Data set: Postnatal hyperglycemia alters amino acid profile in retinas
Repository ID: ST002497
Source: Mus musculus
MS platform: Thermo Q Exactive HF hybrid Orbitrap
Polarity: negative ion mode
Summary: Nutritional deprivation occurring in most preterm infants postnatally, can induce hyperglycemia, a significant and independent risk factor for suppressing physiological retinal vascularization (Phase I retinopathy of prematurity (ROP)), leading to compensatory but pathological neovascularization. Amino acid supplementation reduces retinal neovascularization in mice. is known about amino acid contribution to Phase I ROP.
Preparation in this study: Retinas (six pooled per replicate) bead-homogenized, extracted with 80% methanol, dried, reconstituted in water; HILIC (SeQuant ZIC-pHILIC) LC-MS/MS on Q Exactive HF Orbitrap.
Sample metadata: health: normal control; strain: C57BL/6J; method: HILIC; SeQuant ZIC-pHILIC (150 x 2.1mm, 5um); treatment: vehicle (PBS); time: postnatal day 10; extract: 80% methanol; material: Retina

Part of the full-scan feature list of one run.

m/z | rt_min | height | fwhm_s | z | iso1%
173.9142 | 11.64 | 6.0e4 | 13 | - | -
328.1277 | 11.64 | 5.8e4 | 14 | - | -
258.0378 | 11.64 | 2.4e4 | 8 | - | -
218.0299 | 11.64 | 2.4e4 | 68 | - | -
454.1265 | 11.66 | 1.1e5 | 11 | - | -
207.0138 | 11.66 | 1.1e5 | 23 | - | -
113.0345 | 11.66 | 1.0e5 | 17 | - | -
174.0869 | 11.66 | 6.8e4 | 14 | - | -
174.1645 | 11.66 | 6.4e4 | 6 | - | -
102.0360 | 11.66 | 5.9e4 | 17 | - | -
366.0674 | 11.66 | 5.9e4 | 23 | - | -
134.0480 | 11.66 | 3.2e4 | 11 | - | -
128.0078 | 11.66 | 3.2e4 | 14 | - | -
100.0392 | 11.66 | 2.3e4 | 21 | - | -
281.2483 | 11.66 | 2.2e4 | 28 | - | -
115.4446 | 11.66 | 2.1e4 | 8 | - | -
72.0079 | 11.66 | 1.6e4 | 11 | - | -
314.1119 | 11.69 | 7.2e4 | 12 | - | -
146.1088 | 11.69 | 5.6e4 | 10 | - | -
151.0551 | 11.69 | 3.9e4 | 13 | - | -
482.1214 | 11.69 | 3.8e4 | 13 | - | -
145.0134 | 11.69 | 3.7e4 | 10 | - | -
146.0243 | 11.69 | 3.7e4 | 13 | - | -
262.9731 | 11.69 | 3.6e4 | 19 | - | -
418.1025 | 11.69 | 3.5e4 | 11 | - | -
96.9509 | 11.69 | 3.5e4 | 6 | - | -
343.0755 | 11.69 | 3.3e4 | 9 | - | -
146.1723 | 11.69 | 3.3e4 | 14 | - | -
202.0024 | 11.69 | 3.2e4 | 14 | - | -
146.5318 | 11.69 | 2.4e4 | 6 | - | -
130.0228 | 11.69 | 2.2e4 | 21 | - | -
476.1650 | 11.71 | 1.4e5 | 11 | - | -
349.0887 | 11.71 | 1.3e5 | 11 | 1 | 13
247.0929 | 11.71 | 6.0e4 | 16 | - | -
146.1413 | 11.71 | 4.8e4 | 8 | - | -
128.0607 | 11.71 | 3.2e4 | 11 | - | -
628.5304 | 11.71 | 2.2e4 | 17 | - | -
256.2359 | 11.71 | 2.1e4 | 63 | - | -
133.8884 | 11.71 | 2.0e4 | 8 | - | -
357.1068 | 11.74 | 9.7e4 | 12 | - | -
244.1284 | 11.74 | 6.9e4 | 15 | - | -
102.0736 | 11.74 | 6.6e4 | 13 | - | -
96.9857 | 11.74 | 5.0e4 | 14 | - | -
222.8684 | 11.74 | 4.8e4 | 34 | - | -
659.2314 | 11.74 | 3.8e4 | 6 | - | -
182.1026 | 11.74 | 3.1e4 | 9 | - | -
91.0387 | 11.74 | 2.2e4 | 18 | - | -
200.0684 | 11.74 | 2.0e4 | 10 | - | -
322.0360 | 11.74 | 1.7e4 | 11 | - | -
168.0423 | 11.77 | 1.2e5 | 14 | - | -
243.0746 | 11.77 | 5.7e4 | 14 | - | -
123.9919 | 11.77 | 5.4e4 | 15 | - | -
102.0365 | 11.77 | 5.3e4 | 9 | - | -
351.0938 | 11.77 | 5.2e4 | 12 | - | -
196.0219 | 11.77 | 4.9e4 | 12 | - | -
365.1242 | 11.77 | 4.3e4 | 12 | - | -
245.0558 | 11.77 | 4.1e4 | 14 | - | -
226.0479 | 11.77 | 3.9e4 | 14 | - | -
94.9961 | 11.77 | 3.3e4 | 26 | - | -
461.7686 | 11.77 | 3.0e4 | 17 | - | -
94.9630 | 11.77 | 3.0e4 | 22 | - | -
116.9274 | 11.77 | 2.9e4 | 9 | - | -
130.0765 | 11.77 | 1.8e4 | 10 | - | -
103.0519 | 11.77 | 1.7e4 | 21 | - | -
280.0354 | 11.79 | 1.3e5 | 12 | - | -
181.0130 | 11.79 | 4.8e4 | 20 | - | -
180.9511 | 11.79 | 2.9e4 | 13 | - | -
512.1776 | 11.79 | 2.4e4 | 9 | - | -
137.0232 | 11.79 | 2.3e4 | 19 | - | -
89.0080 | 11.79 | 2.0e4 | 43 | - | -
131.0338 | 11.82 | 7.6e4 | 12 | - | -
154.0264 | 11.82 | 7.4e4 | 14 | - | -
283.1045 | 11.82 | 4.5e4 | 13 | - | -
161.0557 | 11.82 | 4.2e4 | 17 | - | -
228.0635 | 11.82 | 4.0e4 | 15 | - | -
462.1496 | 11.82 | 3.9e4 | 9 | - | -
174.2057 | 11.82 | 2.7e4 | 13 | - | -
266.0408 | 11.82 | 2.5e4 | 9 | - | -
301.0649 | 11.84 | 6.7e4 | 9 | - | -
89.0425 | 11.84 | 4.5e4 | 11 | - | -
244.1260 | 11.84 | 4.3e4 | 10 | - | -
343.1271 | 11.84 | 3.3e4 | 7 | - | -
135.0301 | 11.84 | 2.6e4 | 15 | - | -
320.1062 | 11.84 | 2.0e4 | 8 | - | -
68.9945 | 11.84 | 1.7e4 | 35 | - | -
107.0351 | 11.86 | 1.3e5 | 10 | - | -
109.0395 | 11.86 | 6.2e4 | 6 | - | -
264.1085 | 11.86 | 5.6e4 | 15 | - | -
343.0909 | 11.86 | 5.1e4 | 17 | - | -
163.0615 | 11.86 | 3.6e4 | 18 | - | -
110.0348 | 11.86 | 2.7e4 | 7 | - | -
272.0537 | 11.86 | 2.6e4 | 12 | - | -
279.0829 | 11.86 | 2.5e4 | 8 | - | -
257.0903 | 11.86 | 2.3e4 | 13 | - | -
81.0446 | 11.86 | 2.2e4 | 52 | - | -
440.1103 | 11.86 | 2.1e4 | 9 | - | -
131.0353 | 11.86 | 2.0e4 | 21 | - | -
247.0388 | 11.89 | 6.3e4 | 17 | - | -
150.0331 | 11.89 | 4.9e4 | 17 | - | -
306.0497 | 11.89 | 3.4e4 | 12 | - | -
